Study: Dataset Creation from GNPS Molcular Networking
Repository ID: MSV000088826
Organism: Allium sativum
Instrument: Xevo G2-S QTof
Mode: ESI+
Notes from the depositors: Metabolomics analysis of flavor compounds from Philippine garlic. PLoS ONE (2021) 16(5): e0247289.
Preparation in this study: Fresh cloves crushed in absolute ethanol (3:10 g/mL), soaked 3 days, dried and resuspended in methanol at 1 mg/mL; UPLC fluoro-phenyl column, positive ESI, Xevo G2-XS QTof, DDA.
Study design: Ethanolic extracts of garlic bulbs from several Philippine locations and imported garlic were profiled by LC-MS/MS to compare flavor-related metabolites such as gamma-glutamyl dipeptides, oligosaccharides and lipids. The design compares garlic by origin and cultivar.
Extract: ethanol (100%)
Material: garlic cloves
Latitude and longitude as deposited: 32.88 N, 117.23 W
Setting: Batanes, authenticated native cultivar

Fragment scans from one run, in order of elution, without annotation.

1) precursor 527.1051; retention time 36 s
strong (>30%): 203.0546 365.1064
medium (5-30%): 185.0446 347.0973 366.1118
weak (<5%): 367.1186

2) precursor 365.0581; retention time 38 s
strong (>30%): 203.0546
medium (5-30%): 98.9988 103.0019 107.0505 114.9974 121.0109 129.0047 129.1418 132.9947 138.0534 145.0066 150.9144 157.0041 159.0152 169.0047 174.0635 176.0721 183.0213 185.0419 187.0091 189.8625 204.0558 211.0262 216.8465 229.0216 238.8847 267.8835 348.9179
weak (<5%): 65.0411 100.9483 138.9997 179.0245 186.0479 196.8378 207.8788 265.8781

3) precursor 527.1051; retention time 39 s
strong (>30%): 365.1064
medium (5-30%): 185.0419 203.0517 347.0935 366.1079

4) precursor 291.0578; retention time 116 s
strong (>30%): 84.0441
medium (5-30%): 73.0098 99.0273
weak (<5%): 85.0449 145.0313

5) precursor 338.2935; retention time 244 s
strong (>30%): 67.0546 69.0699 77.0392 79.0563 81.0699 83.0866 91.0529 93.0709 95.0871 97.0986 107.0865
medium (5-30%): 55.0539 65.0378 70.0647 71.0857 72.0793 80.0618 82.0714 84.0798 85.1034 86.0611 94.0703 98.0687 100.0745 105.0699 108.0860 109.1029 110.0989 111.0800 114.0909 121.1010 122.1050 125.1005 135.1172 163.1490 323.1534

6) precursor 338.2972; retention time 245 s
strong (>30%): 67.0529 69.0699 79.0545 81.0699 83.0866 93.0709 95.0851 97.1006 107.0843
medium (5-30%): 55.0524 65.0378 71.0840 72.0810 77.0374 80.0563 84.0892 85.0978 86.0611 91.0549 94.0723 96.0892 100.0786 109.1008 111.0822 114.0931 121.1010 125.0982 135.1100
weak (<5%): 68.0535 70.0647 82.0696 98.1052 105.0720 122.1004 149.1352 296.3237

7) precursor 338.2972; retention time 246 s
strong (>30%): 67.0529 69.0699 79.0545 81.0699 83.0866 91.0549 93.0709 95.0831 97.1006 100.0766 107.0843 111.0800
medium (5-30%): 55.0524 65.0362 70.0733 71.0874 72.0810 77.0392 80.0599 84.0854 85.0996 86.0592 94.0703 96.0832 98.0707 99.0762 105.0720 109.1029 114.0843 119.0809 121.1032 125.1028 135.1196 139.1131 214.0536 296.3272

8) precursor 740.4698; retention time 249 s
strong (>30%): 599.5076 600.5048
medium (5-30%): 67.0529 81.0699 93.0709 95.0851 109.1008 123.1176 263.2393 306.2813
weak (<5%): 79.0545 83.0866 91.0529 97.1006 105.0699 107.0865 119.0832 121.1032 133.1033 135.1172 137.1318 147.1182 149.1327 161.1326 163.1490 175.1503 337.2690 601.5130

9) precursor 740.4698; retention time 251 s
strong (>30%): 599.5076 600.5098
medium (5-30%): 67.0546 81.0699 93.0709 95.0851 109.1029 123.1176 263.2393
weak (<5%): 79.0563 83.0866 91.0549 107.0843 119.0854 121.1010 133.1033 135.1172 137.1318 147.1158 149.1327 175.1476 245.2252 306.2777 337.2728 601.5130

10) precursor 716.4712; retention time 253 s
strong (>30%): 575.5072
medium (5-30%): 81.0699 95.0851 109.1029 123.1176 239.2390 576.5138
weak (<5%): 67.0529 71.0840 79.0526 83.0866 85.0996 93.0709 97.1006 121.1010 137.1318 263.2359 306.2813 313.2742 577.5114

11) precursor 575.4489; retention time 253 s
strong (>30%): 67.0529 81.0681 95.0851 109.1029
medium (5-30%): 57.0682 65.0362 69.0699 71.0840 77.0374 79.0545 82.0714 83.0847 85.1015 91.0549 93.0709 97.0986 105.0699 107.0865 119.0854 121.1010 123.1176 133.1009 135.1219
weak (<5%): 68.0585 96.0892 110.1053 124.1230 137.1366 147.1207 161.1274 263.2459

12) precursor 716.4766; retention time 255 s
strong (>30%): 575.5072
medium (5-30%): 81.0699 95.0851 109.1029 123.1176 576.5138
weak (<5%): 67.0546 83.0866 85.1015 93.0709 97.1006 239.2390 263.2359 306.2849 577.5114

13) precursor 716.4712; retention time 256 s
strong (>30%): 575.5072 576.5089
medium (5-30%): 81.0699 83.0847 95.0851 109.1008 123.1176 239.2358 577.5212
weak (<5%): 67.0529 71.0840 79.0526 85.1015 93.0709 97.1026 121.0987 137.1318 175.1503 263.2359 306.2741 313.2778 337.2615

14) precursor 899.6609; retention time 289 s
strong (>30%): 599.5026 619.4681 621.4863
medium (5-30%): 81.0699 93.0689 95.0871 109.1029 263.2359 303.2347 597.4755 598.4911 600.5199 601.5180 620.4768 622.4863
weak (<5%): 67.0563 79.0508 83.0866 86.0972 91.0549 105.0657 107.0928 121.1010 123.1176 137.1318 147.1158 161.1274 163.1516 264.2327 301.2216 305.9627 621.6648 623.5026 735.9765

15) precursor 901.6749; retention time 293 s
strong (>30%): 599.5076 621.4863 622.4965
medium (5-30%): 81.0718 95.0851 263.2426 600.5048 601.5130 620.4870 623.5026
weak (<5%): 109.1029 121.1010 123.1153 302.2024 303.2276 597.4905 598.4861 619.4681

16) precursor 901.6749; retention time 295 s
strong (>30%): 599.5076 621.4913 622.4965
medium (5-30%): 81.0699 95.0851 305.9878 600.5148 601.5230 619.4732 620.4819 623.5026 624.5145
weak (<5%): 67.0529 79.0599 83.0828 93.0709 109.0987 123.1153 161.1326 263.2326 303.2276 392.3842 441.3192 576.9953 596.4357 598.5061 621.6393 623.7325 757.5962 899.7009

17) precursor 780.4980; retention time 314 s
strong (>30%): 146.9818 597.4855
medium (5-30%): 86.0953 184.0746 575.5072 598.4911 721.4789 722.4794
weak (<5%): 81.0699 95.0851 465.2438 576.5138 599.4875

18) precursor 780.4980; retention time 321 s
strong (>30%): 146.9818 184.0746 597.4855
medium (5-30%): 86.0953 575.5121 576.5040 598.4861 721.4734 722.4849
weak (<5%): 95.0871 109.1029 123.1176 465.2482 577.4672 599.5076
